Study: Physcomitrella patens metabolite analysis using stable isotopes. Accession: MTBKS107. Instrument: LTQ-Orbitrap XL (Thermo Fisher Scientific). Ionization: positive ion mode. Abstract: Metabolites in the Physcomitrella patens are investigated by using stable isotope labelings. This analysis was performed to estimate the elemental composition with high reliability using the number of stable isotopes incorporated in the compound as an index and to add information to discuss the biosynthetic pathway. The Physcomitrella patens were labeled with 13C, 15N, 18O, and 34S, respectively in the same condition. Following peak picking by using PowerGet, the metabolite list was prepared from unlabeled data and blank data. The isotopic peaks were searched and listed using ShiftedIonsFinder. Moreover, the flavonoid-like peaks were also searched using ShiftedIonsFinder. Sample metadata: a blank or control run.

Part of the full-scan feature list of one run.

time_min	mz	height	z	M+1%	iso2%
50.51	600.469	6.0e4	1	41	-
50.60	576.375	2.9e5	1	30	-
50.60	604.406	2.6e5	1	33	6
50.60	581.330	8.2e4	1	33	-
50.60	534.364	5.0e4	1	28	-
50.64	452.395	1.3e5	1	22	-
50.64	550.359	6.7e4	-	-	-
50.64	551.632	4.6e4	-	-	-
50.64	578.390	4.4e4	-	-	-
50.68	424.364	1.4e5	1	26	-
50.68	678.406	7.4e4	1	34	-
50.68	706.438	7.2e4	-	-	-
50.73	556.442	7.0e4	1	33	-
50.77	373.343	3.9e4	-	-	-
50.77	922.668	3.7e4	1	48	-
50.82	628.195	4.6e5	-	-	-
50.82	1016.689	8.0e4	1	66	-
50.82	614.599	4.4e4	1	46	-
50.86	408.369	1.6e5	1	23	-
50.86	380.337	1.1e5	1	20	-
50.86	988.657	7.1e4	1	60	17
50.90	744.365	2.3e5	1	36	8
50.90	631.191	4.0e4	1	49	-
50.95	716.334	2.4e5	1	35	7
50.95	512.416	8.5e4	1	26	-
50.95	518.405	6.6e4	1	34	-
50.95	445.120	5.7e4	-	-	-
50.95	546.437	5.5e4	1	32	-
50.95	461.330	5.4e4	-	-	-
50.95	993.613	5.4e4	1	59	17
50.99	878.641	4.9e4	1	45	-
51.03	364.342	6.5e4	1	20	-
51.12	550.629	1.2e5	-	-	-
51.12	468.390	1.1e5	1	26	-
51.12	496.421	6.2e4	1	27	-
51.17	834.615	6.1e4	1	49	-
51.21	344.316	3.4e5	1	20	-
51.34	629.195	2.0e5	1	63	-
51.34	452.395	1.2e5	1	24	-
51.34	424.364	1.2e5	1	19	-
51.34	442.389	1.0e5	1	28	-
51.34	487.447	5.7e4	1	26	-
51.34	584.437	4.7e4	1	28	-
51.34	666.640	4.4e4	-	-	-
51.34	678.479	4.4e4	1	37	-
51.39	790.589	9.5e4	1	48	-
51.43	540.411	6.8e4	1	24	-
51.43	568.443	4.0e4	1	38	-
51.52	408.369	1.9e5	1	26	-
51.52	590.391	1.7e5	1	32	-
51.52	618.422	1.4e5	1	37	-
51.52	380.337	9.3e4	-	-	-
51.52	595.346	5.6e4	1	35	-
51.52	643.588	5.5e4	1	33	-
51.52	363.311	5.5e4	-	-	-
51.52	462.343	4.1e4	-	-	-
51.52	387.311	3.8e4	-	-	-
51.61	604.406	1.6e5	1	33	-
51.61	746.563	1.3e5	1	43	-
51.61	632.438	1.2e5	1	36	-
51.61	519.401	5.0e4	-	-	-
51.65	364.343	2.1e5	1	22	-
51.65	576.375	7.0e4	1	26	-
51.65	336.311	6.3e4	-	-	-
51.65	319.285	4.2e4	-	-	-
51.70	436.364	7.7e4	1	26	-
51.70	524.417	7.0e4	1	24	-
51.70	496.385	4.9e4	1	29	-
51.74	492.463	4.7e4	-	-	-
51.79	280.264	2.9e5	1	20	-
51.79	702.537	1.7e5	1	36	9
51.83	734.469	4.5e4	1	38	-
51.88	518.406	5.9e4	1	27	-
51.88	492.390	3.8e4	-	-	-
51.92	452.338	1.7e5	1	28	-
51.92	407.280	4.1e4	-	-	-
51.97	428.338	9.9e4	-	-	-
51.97	468.333	7.9e4	1	21	-
51.97	405.322	5.6e4	-	-	-
51.97	666.604	4.9e4	-	-	-
51.97	484.401	4.4e4	1	32	-
51.97	476.359	3.7e4	-	-	-
52.01	604.407	2.4e5	1	29	-
52.01	658.511	2.3e5	1	36	7
52.01	632.438	1.7e5	1	40	-
52.01	609.362	9.4e4	1	31	-
52.01	461.385	4.7e4	-	-	-
52.01	584.438	4.0e4	-	-	-
52.01	686.542	3.9e4	1	38	-
52.14	590.391	1.5e5	1	28	-
52.14	595.346	6.2e4	1	38	-
52.19	502.411	5.0e4	1	28	-
52.23	614.485	3.0e5	1	32	-
52.23	642.516	4.8e4	-	-	-
52.23	562.396	4.4e4	1	32	-
52.23	619.440	3.9e4	-	-	-
52.27	804.264	3.4e5	1	63	41
52.27	448.437	8.2e4	1	30	-
52.27	480.390	6.5e4	-	-	-
52.27	540.412	5.9e4	1	22	-
52.27	646.417	4.7e4	-	-	-
52.27	642.630	4.6e4	-	-	-
52.31	880.280	1.5e5	1	53	-
52.31	451.342	9.2e4	-	-	-
52.31	496.400	8.5e4	1	35	-
52.31	433.332	6.5e4	1	24	-
52.31	473.324	5.8e4	1	27	-
52.36	482.406	4.2e5	1	28	-
52.36	510.437	2.3e5	1	29	6
52.36	283.176	5.0e4	-	-	-
52.40	598.490	7.3e4	1	35	-
52.40	592.406	5.2e4	1	34	-
52.40	620.437	4.0e4	-	-	-
52.44	570.459	3.0e5	1	32	6
52.44	575.414	4.7e4	-	-	-
52.49	590.391	1.1e5	-	-	-
52.49	468.333	7.8e4	1	22	-
52.49	595.346	5.6e4	-	-	-
52.53	450.322	5.6e5	1	29	-
52.53	438.380	4.8e5	1	25	-
52.53	776.233	3.7e5	-	-	-
52.53	466.411	3.3e5	1	29	-
52.53	879.284	2.4e5	-	-	-
52.53	618.422	1.6e5	1	33	-
52.53	496.385	8.0e4	1	20	-
52.53	524.417	7.0e4	1	27	-
52.53	239.149	5.8e4	-	-	-
52.53	672.527	5.6e4	1	38	-
52.53	422.291	4.6e4	-	-	-
52.62	531.388	6.9e4	-	-	-
52.62	460.364	4.6e4	-	-	-
52.66	526.432	4.5e5	1	29	-
52.66	554.464	1.4e5	-	-	-
52.66	452.338	1.2e5	1	26	-
52.70	422.384	5.5e5	1	24	2
52.70	394.353	3.3e5	1	23	-
52.70	377.326	8.7e4	1	23	-
52.70	195.123	6.8e4	-	-	-
52.79	480.390	1.5e5	1	23	-
52.79	452.358	5.9e4	1	23	-
52.79	546.437	4.2e4	1	33	-
52.79	576.375	3.8e4	1	34	-
52.83	642.479	6.8e4	1	29	-
52.83	487.361	6.6e4	-	-	-
52.83	506.369	3.6e4	-	-	-
52.92	378.358	2.6e5	1	22	-
52.92	350.327	7.0e4	1	22	-
52.92	588.411	6.4e4	-	-	-
52.96	954.300	1.5e5	-	-	-
52.96	406.353	4.1e4	-	-	-
53.00	443.334	1.8e5	1	23	-
53.00	598.453	1.0e5	1	34	-
53.00	452.395	4.4e4	1	30	-
53.00	882.278	3.6e4	-	-	-
53.05	632.437	2.3e5	1	36	8
53.05	604.406	2.1e5	1	32	-
53.05	646.453	7.2e4	1	41	-
53.05	462.343	3.7e4	-	-	-
53.09	609.361	1.3e5	1	39	-
53.09	623.377	4.9e4	1	36	-
53.09	686.505	4.5e4	1	33	-
53.13	618.421	1.7e5	1	32	-
53.13	436.363	8.1e4	1	23	-
53.18	590.390	1.7e5	1	29	-
53.18	399.308	1.1e5	1	21	-
53.18	595.346	8.3e4	1	30	-
53.18	644.510	6.8e4	-	-	-
53.18	408.369	5.7e4	-	-	-
53.22	476.359	5.8e4	-	-	-
53.22	559.382	4.2e4	-	-	-
53.22	481.314	4.2e4	-	-	-
53.26	391.285	4.5e5	1	24	3
53.26	436.343	4.1e5	1	26	-
53.26	554.427	1.3e5	1	30	-
53.26	413.267	8.4e4	1	26	-
53.26	582.458	7.0e4	1	34	-
53.26	803.544	4.3e4	1	67	-
53.26	504.390	3.7e4	-	-	-
53.31	364.342	4.1e4	-	-	-
53.31	761.582	3.6e4	-	-	-
53.35	450.322	2.0e5	1	30	-
53.35	355.282	6.6e4	1	21	-
53.44	518.376	6.3e4	1	39	-
53.48	538.432	1.7e5	1	34	-
53.48	637.393	3.9e4	-	-	-
53.53	623.377	6.7e4	-	-	-
53.53	1188.763	6.3e4	1	74	-
53.53	1194.722	5.7e4	1	42	-
53.53	748.485	4.4e4	-	-	-
53.53	511.404	4.3e4	-	-	-
53.57	848.631	4.2e4	1	57	-
53.66	604.406	3.3e5	1	34	-
53.66	632.437	2.7e5	1	33	-
53.66	609.361	2.3e5	1	30	-
53.66	1193.719	7.9e4	-	-	-
53.66	490.374	5.3e4	1	27	-
53.66	1216.795	4.5e4	1	69	38
53.71	628.479	5.3e4	-	-	-
53.80	494.406	2.7e5	-	-	-
53.80	804.605	5.7e4	-	-	-
53.80	506.369	4.4e4	-	-	-
53.84	878.283	3.3e5	-	-	-
53.84	952.302	2.7e5	1	87	-
53.84	1026.321	1.7e5	1	82	-
53.84	1100.340	9.6e4	-	-	-
53.84	955.300	9.2e4	1	39	-
53.84	481.314	8.2e4	1	29	-
53.84	476.359	6.7e4	1	25	-
53.84	602.427	5.8e4	-	-	-
53.84	518.406	5.3e4	1	31	-
53.84	767.456	4.7e4	-	-	-
53.84	1174.359	4.3e4	1	99	-
53.84	504.390	4.0e4	1	32	-
53.88	628.500	1.9e5	1	33	-
53.88	1102.339	6.6e4	-	-	-
53.88	807.261	6.2e4	-	-	-
53.88	546.437	4.5e4	1	33	-
53.97	760.579	7.6e4	-	-	-
54.02	554.177	1.8e5	1	27	21
54.02	582.208	3.7e4	-	-	-
54.02	436.262	3.7e4	-	-	-
54.02	674.448	3.6e4	-	-	-
54.06	462.343	4.0e4	-	-	-
54.11	777.233	2.2e5	1	64	30
54.11	452.338	8.0e4	1	24	-
54.15	584.474	2.4e5	1	32	5
54.15	589.429	5.2e4	-	-	-
54.15	612.505	4.9e4	1	31	-
54.19	510.401	1.4e5	1	29	-
54.19	716.553	1.2e5	1	37	-
54.19	730.569	6.3e4	1	37	-
54.19	515.356	5.6e4	1	31	-
54.19	1176.358	3.9e4	-	-	-
54.24	495.409	7.9e4	-	-	-
54.24	144.982	5.4e4	-	-	-
54.24	480.390	4.8e4	1	22	-
54.24	1103.338	4.4e4	-	-	-
54.24	504.360	4.1e4	-	-	-
54.28	702.214	4.6e5	1	53	35
54.28	762.501	1.1e5	1	45	-
54.28	716.230	9.0e4	1	47	34
54.28	568.479	8.2e4	1	32	-
54.28	471.330	6.8e4	1	20	-
54.28	790.532	6.6e4	1	45	-
54.28	616.443	6.2e4	-	-	-
54.28	767.456	5.7e4	1	40	-
54.28	545.403	5.6e4	-	-	-
54.32	730.245	2.9e5	1	56	34
54.32	540.448	2.8e5	1	29	-
54.37	672.527	1.4e5	1	38	-
54.37	468.333	7.8e4	1	29	-
54.37	386.327	6.4e4	-	-	-
54.41	466.374	1.3e5	1	25	-
54.41	431.385	4.2e4	-	-	-
54.41	620.437	3.8e4	-	-	-
54.41	677.482	3.7e4	-	-	-
54.50	496.421	2.9e5	1	27	4
54.50	700.521	4.3e4	1	51	-
54.54	524.452	1.5e5	1	29	-
54.54	501.377	8.0e4	1	27	-
54.54	510.437	3.6e4	1	31	-
54.59	450.379	2.0e5	1	22	-
54.59	633.455	3.9e4	-	-	-
54.63	422.347	1.2e5	1	23	-
54.63	1028.319	1.1e5	-	-	-
54.63	926.268	1.1e5	-	-	-
54.63	580.421	9.4e4	1	45	-
54.63	1101.341	9.0e4	-	-	-
54.63	585.376	5.5e4	1	40	-
54.63	608.452	4.3e4	-	-	-
54.63	436.363	4.3e4	-	-	-
54.63	427.303	4.2e4	-	-	-
54.63	956.690	3.8e4	-	-	-
54.67	452.394	3.1e5	1	25	-
54.67	480.426	3.0e5	1	31	-
54.67	632.436	2.4e5	1	26	-
54.67	660.467	2.2e5	1	31	-
54.67	457.350	2.0e5	1	21	-
54.67	637.391	1.7e5	1	29	-
54.67	646.452	1.4e5	1	42	-
54.67	623.376	8.8e4	1	31	-
54.67	656.494	8.5e4	1	31	-
54.67	466.410	5.7e4	1	27	-
54.67	1073.309	5.3e4	-	-	-
54.67	760.577	4.4e4	-	-	-
54.67	619.424	3.9e4	-	-	-
54.67	239.149	3.6e4	-	-	-
54.72	256.263	1.7e5	1	20	-
54.85	408.368	2.1e5	1	25	-
54.85	413.323	8.3e4	1	28	-
54.85	422.384	7.2e4	1	30	-
54.85	391.341	4.9e4	1	24	-
54.85	195.123	4.3e4	-	-	-
54.90	436.399	4.3e5	1	24	2
54.90	616.478	8.2e4	1	35	-
54.90	716.551	3.9e4	-	-	-
54.94	612.468	1.0e5	1	40	-
54.94	726.485	9.1e4	1	42	-
54.94	1029.319	6.7e4	-	-	-
54.98	406.352	7.5e4	1	25	-
54.98	378.321	4.3e4	-	-	-
55.07	392.373	3.3e5	1	23	-
55.07	364.342	9.7e4	1	24	-
55.07	672.525	4.8e4	1	31	-
55.07	532.421	3.8e4	1	31	-
55.12	568.442	1.1e5	-	-	-
55.12	504.389	5.2e4	1	26	-
55.12	596.473	4.3e4	1	35	-
55.12	582.545	3.9e4	1	38	-
55.16	572.416	4.5e4	1	30	-
55.16	700.521	4.0e4	1	35	-
55.21	632.437	1.9e5	1	36	-
55.21	660.468	1.6e5	1	36	7
55.25	637.392	1.3e5	1	37	-
55.29	1124.681	9.9e4	1	32	-
55.29	594.564	6.2e4	1	44	-
55.29	628.499	5.2e4	1	37	-
55.33	282.279	9.8e5	1	19	2
55.42	552.447	1.1e5	1	30	-
55.42	656.494	6.2e4	1	36	-
55.42	529.371	4.0e4	1	29	-
55.51	524.416	1.4e5	1	28	-
55.51	584.473	5.4e4	1	36	-
55.55	509.345	4.8e4	1	29	-
55.64	612.468	8.4e4	1	32	13
55.68	508.421	2.3e5	1	26	4
55.73	540.447	6.7e4	1	26	-
55.73	485.345	6.4e4	1	22	-
55.73	494.405	6.3e4	-	-	-
55.77	369.297	8.7e4	1	23	-
55.77	378.358	6.4e4	1	22	-
55.81	568.442	9.7e4	1	31	-
55.86	788.609	5.6e4	1	48	-
55.90	496.421	6.5e4	1	29	-
56.07	524.415	1.4e5	1	24	-
56.11	464.395	9.8e4	1	25	-
56.11	452.394	6.1e4	1	28	-
56.11	441.318	3.7e4	1	31	-
56.15	534.400	3.7e4	1	34	-
56.32	490.374	8.7e4	1	27	-
56.32	518.405	6.9e4	1	31	-
56.32	408.368	6.2e4	1	25	-
56.32	414.358	5.3e4	1	27	-
56.32	1072.308	5.1e4	-	-	-
56.32	436.399	5.0e4	1	23	-
56.32	495.329	4.4e4	1	26	-
56.36	850.252	3.1e5	1	71	47
56.36	924.270	2.0e5	1	77	-
56.36	480.389	1.8e5	1	25	-
56.36	998.289	1.1e5	1	85	66
56.36	927.268	6.4e4	1	44	-
56.36	1074.307	3.9e4	-	-	-
56.50	392.373	7.0e4	1	20	-
56.50	369.297	4.7e4	1	19	-
56.50	1086.323	4.6e4	-	-	-
56.50	364.342	4.6e4	-	-	-
56.54	938.285	1.4e5	-	-	-
56.54	626.484	4.7e4	1	30	-
56.54	941.283	4.1e4	-	-	-
56.63	790.248	1.5e5	1	56	38
56.63	436.363	9.7e4	1	24	-
56.63	1087.324	4.1e4	-	-	-
56.67	864.267	1.7e5	1	76	46
56.67	1012.304	8.5e4	1	86	67
56.67	504.833	3.9e4	-	-	-
56.67	523.361	3.7e4	-	-	-
56.72	939.286	1.0e5	1	76	-
56.72	582.457	5.8e4	1	28	-
56.72	793.507	5.7e4	1	55	-
56.72	867.264	4.0e4	-	-	-
56.76	527.849	1.1e5	-	-	-
56.76	481.817	7.5e4	-	-	-
56.81	490.817	1.3e6	1	11	-
56.81	467.801	7.7e5	1	10	-
56.81	508.827	6.6e5	-	-	-
56.81	488.822	2.3e5	-	-	-
56.81	531.843	2.2e5	-	-	-
56.81	465.805	1.3e5	-	-	-
56.81	506.832	1.2e5	-	-	-
56.84	201.975	7.5e5	1	5	36
56.84	223.988	4.3e5	1	6	-
56.84	174.953	3.7e5	-	-	-
56.84	213.983	2.0e5	-	-	-
56.84	131.930	1.1e5	-	-	-
56.84	205.017	7.5e4	-	-	-
56.84	170.961	7.1e4	-	-	-
56.84	215.980	7.0e4	-	-	-
56.84	470.287	6.4e4	-	-	-
56.84	338.170	5.6e4	-	-	-
56.84	156.990	5.3e4	-	-	-
56.84	173.959	4.8e4	-	-	-
56.84	142.976	4.4e4	-	-	-
56.84	243.002	4.4e4	-	-	-
56.84	320.885	4.0e4	-	-	-
56.84	444.288	3.7e4	-	-	-
56.84	205.968	3.6e4	-	-	-
56.87	199.975	8.3e5	-	-	-
56.87	198.978	5.6e4	-	-	-
56.87	289.883	4.6e4	-	-	-
56.91	158.949	1.2e5	-	-	-
